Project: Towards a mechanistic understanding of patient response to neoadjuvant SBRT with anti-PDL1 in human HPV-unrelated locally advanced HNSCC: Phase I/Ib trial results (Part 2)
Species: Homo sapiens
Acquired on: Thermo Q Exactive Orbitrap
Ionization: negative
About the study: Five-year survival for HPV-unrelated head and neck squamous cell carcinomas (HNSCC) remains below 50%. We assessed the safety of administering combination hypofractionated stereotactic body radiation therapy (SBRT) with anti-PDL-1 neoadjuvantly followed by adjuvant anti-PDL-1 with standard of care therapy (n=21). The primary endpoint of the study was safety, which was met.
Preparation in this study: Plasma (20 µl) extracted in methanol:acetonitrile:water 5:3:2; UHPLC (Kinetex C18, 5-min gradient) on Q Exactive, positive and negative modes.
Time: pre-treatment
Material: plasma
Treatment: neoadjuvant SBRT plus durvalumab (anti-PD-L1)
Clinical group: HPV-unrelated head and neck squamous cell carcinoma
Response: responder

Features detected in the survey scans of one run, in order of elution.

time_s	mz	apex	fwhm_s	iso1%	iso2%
108	229.054	7.5e4	1	-	-
108	187.009	7.3e4	6	-	-
108	141.091	7.0e4	6	-	-
108	300.043	6.4e4	4	-	-
108	353.032	5.4e4	4	-	-
108	166.923	5.4e4	3	-	-
108	304.914	4.3e4	1	-	-
108	318.929	4.0e4	2	-	-
108	256.959	4.0e4	5	-	-
108	201.025	4.0e4	5	-	-
108	177.967	3.1e4	5	-	-
108	225.113	2.9e4	5	-	-
108	163.951	2.4e4	5	-	-
108	118.965	2.2e4	5	-	-
108	76.968	2.2e4	3	-	-
108	221.957	2.2e4	4	-	-
108	611.380	2.0e4	3	-	-
108	177.127	5.8e4	2	-	-
108	351.102	5.7e4	1	-	-
108	133.065	4.7e4	2	-	-
108	301.041	4.7e4	4	-	-
108	307.052	2.9e4	3	-	-
108	136.931	2.2e4	5	-	-
108	163.839	2.0e4	3	-	-
108	342.000	1.9e4	3	-	-
108	165.836	1.8e4	3	-	-
108	305.096	8.0e4	1	-	-
108	198.022	7.6e4	1	-	-
108	330.032	6.4e4	1	-	-
108	357.051	5.3e4	1	-	-
108	362.042	3.1e4	1	-	-
108	209.085	2.4e4	2	-	-
109	397.205	1.7e5	1	-	-
109	100.932	1.5e5	5	-	-
109	443.123	1.5e5	2	18	-
109	427.216	1.5e5	2	-	-
109	160.934	1.5e5	5	-	-
109	345.050	1.2e5	8	-	-
109	115.919	1.2e5	2	-	-
109	144.922	9.1e4	6	-	-
